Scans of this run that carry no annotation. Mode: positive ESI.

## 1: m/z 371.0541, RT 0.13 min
```
> 59.059 91
> 116.961 39
> 148.878 18
> 195.024 100
> 232.969 42
> 268.244 23
> 292.987 52
> 310.869 12
> 328.985 26
> 355.059 16
```

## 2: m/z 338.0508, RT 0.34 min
```
> 71.039 22
> 73.035 5
> 88.064 22
> 90.061 5
> 105.089 4
> 177.044 100
> 179.041 94
> 232.043 6
> 283.050 4
> 285.047 15
```

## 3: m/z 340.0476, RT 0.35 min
```
> 71.039 15
> 73.035 7
> 88.065 12
> 90.062 7
> 177.044 36
> 179.040 100
> 181.039 37
> 232.045 5
> 285.049 5
> 287.043 5
```

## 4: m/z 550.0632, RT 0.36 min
```
> 177.045 52
> 283.049 39
> 336.055 100
> 337.050 31
> 338.052 89
> 340.047 45
> 391.060 41
> 442.061 26
> 444.054 33
> 470.574 40
```

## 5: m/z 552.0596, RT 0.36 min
```
> 177.042 43
> 179.040 35
> 285.049 55
> 336.052 38
> 338.050 100
> 339.044 38
> 340.052 47
> 392.049 42
> 393.052 37
> 446.053 77
```

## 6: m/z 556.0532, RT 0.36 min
```
> 288.011 28
> 289.036 40
> 290.005 55
> 340.040 44
> 343.008 100
> 344.005 47
> 345.962 26
> 449.022 35
> 453.966 23
> 520.088 48
```

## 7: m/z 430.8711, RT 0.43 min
```
> 136.941 87
> 234.917 100
> 332.895 76
> 430.869 11
```

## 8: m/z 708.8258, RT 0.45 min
```
> 136.941 21
> 218.944 16
> 234.917 60
> 316.921 56
> 332.893 65
> 414.895 46
> 512.873 91
> 528.841 18
> 610.852 100
> 708.826 68
```

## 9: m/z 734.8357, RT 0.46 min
```
> 292.876 63
> 300.945 19
> 316.920 23
> 456.880 37
> 472.852 21
> 538.899 17
> 554.854 38
> 578.901 14
> 636.867 25
> 734.837 100
```

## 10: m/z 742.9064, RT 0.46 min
```
> 218.943 24
> 300.948 47
> 316.920 45
> 398.922 19
> 464.957 32
> 480.926 42
> 562.930 61
> 578.902 34
> 644.934 22
> 742.909 100
```

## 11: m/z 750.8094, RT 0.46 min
```
> 234.918 19
> 292.877 100
> 316.920 34
> 472.855 56
> 488.832 18
> 554.865 44
> 570.833 60
> 570.859 19
> 652.836 26
> 750.807 95
```

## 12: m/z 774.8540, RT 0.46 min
```
> 218.944 19
> 316.922 65
> 398.925 20
> 414.901 20
> 480.928 26
> 496.899 52
> 578.902 40
> 594.877 60
> 676.880 39
> 774.850 100
```

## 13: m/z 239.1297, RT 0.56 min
```
> 59.052 12
> 77.041 9
> 105.034 62
> 117.091 4
> 163.075 100
> 239.126 10
```

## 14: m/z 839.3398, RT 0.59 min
```
> 425.137 29
> 453.167 100
> 839.339 12
```

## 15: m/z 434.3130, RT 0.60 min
```
> 59.063 7
> 119.086 39
> 120.090 27
> 121.092 8
> 135.081 17
> 136.084 11
> 282.143 5
> 283.144 8
> 417.219 100
> 434.313 50
```

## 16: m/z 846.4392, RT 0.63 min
```
> 119.086 11
> 135.081 3
> 281.139 7
> 415.212 100
> 432.239 44
> 846.443 17
```

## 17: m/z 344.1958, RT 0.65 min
```
> 59.063 100
> 85.029 10
> 115.055 5
> 135.042 6
> 201.054 34
> 285.206 7
> 286.145 89
> 327.078 37
> 327.198 4
> 344.197 81
```

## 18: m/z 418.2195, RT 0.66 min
```
> 117.069 3
> 119.087 61
> 120.090 46
> 121.093 15
> 122.096 7
> 135.082 5
> 383.220 5
> 401.175 3
> 401.221 3
> 418.221 100
```

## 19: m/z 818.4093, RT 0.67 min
```
> 119.086 11
> 135.080 3
> 281.138 6
> 387.182 23
> 404.206 13
> 415.211 100
> 432.238 52
> 818.415 24
```

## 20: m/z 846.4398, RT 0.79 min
```
> 119.086 9
> 281.139 5
> 415.212 100
> 432.239 33
> 846.443 11
```

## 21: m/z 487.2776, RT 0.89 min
```
> 59.062 19
> 73.079 2
> 146.869 1
> 195.033 1
> 427.010 3
> 427.227 2
> 434.345 2
> 452.368 2
> 469.329 2
> 487.277 100
```

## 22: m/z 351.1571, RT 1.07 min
```
> 133.030 17
> 149.025 10
> 193.062 55
> 203.089 5
> 231.076 31
> 233.059 15
> 259.075 18
> 277.089 100
> 295.093 13
> 333.179 3
```

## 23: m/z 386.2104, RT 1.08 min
```
> 57.071 4
> 120.089 4
> 141.070 4
> 159.083 11
> 215.145 37
> 313.118 100
> 351.280 7
> 369.163 3
> 369.184 42
> 386.209 38
```

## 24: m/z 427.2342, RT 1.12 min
```
> 59.063 34
> 232.991 5
> 262.986 4
> 324.332 9
> 367.251 13
> 369.126 6
> 381.321 4
> 409.265 6
> 409.311 20
> 427.235 100
```

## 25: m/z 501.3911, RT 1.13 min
```
> 59.062 4
> 67.060 3
> 357.289 3
> 360.262 8
> 405.293 5
> 419.180 29
> 466.369 10
> 483.386 8
> 499.769 4
> 501.388 100
```

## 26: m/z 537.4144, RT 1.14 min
```
> 95.089 19
> 223.169 31
> 282.051 20
> 406.311 24
> 501.384 54
> 502.398 100
> 519.398 41
> 519.417 51
> 520.404 29
> 537.421 78
```

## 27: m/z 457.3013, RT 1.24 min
```
> 59.064 41
> 161.133 7
> 232.983 4
> 396.994 10
> 397.180 11
> 397.225 6
> 399.255 17
> 422.341 5
> 439.370 6
> 457.305 100
```

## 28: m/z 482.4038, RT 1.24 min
```
> 133.086 17
> 184.073 63
> 283.175 58
> 401.339 19
> 411.336 13
> 429.336 30
> 447.342 29
> 447.360 16
> 465.366 62
> 482.404 100
```

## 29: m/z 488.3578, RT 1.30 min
```
> 121.067 4
> 133.084 9
> 165.093 3
> 259.203 5
> 277.218 10
> 359.207 21
> 417.371 10
> 435.384 5
> 471.332 60
> 488.353 100
```

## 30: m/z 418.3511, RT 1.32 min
```
> 59.061 6
> 157.092 4
> 270.196 2
> 322.120 6
> 355.283 33
> 383.291 4
> 383.314 19
> 400.332 8
> 401.319 12
> 418.350 100
```

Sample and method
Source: Homo sapiens
Sample: clinical group: healthy control; method: positive mode QTOF; material: fasted plasma
Data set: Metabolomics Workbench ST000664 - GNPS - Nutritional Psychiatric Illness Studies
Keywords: Metabolomics Workbench, ST000664, MS analysis
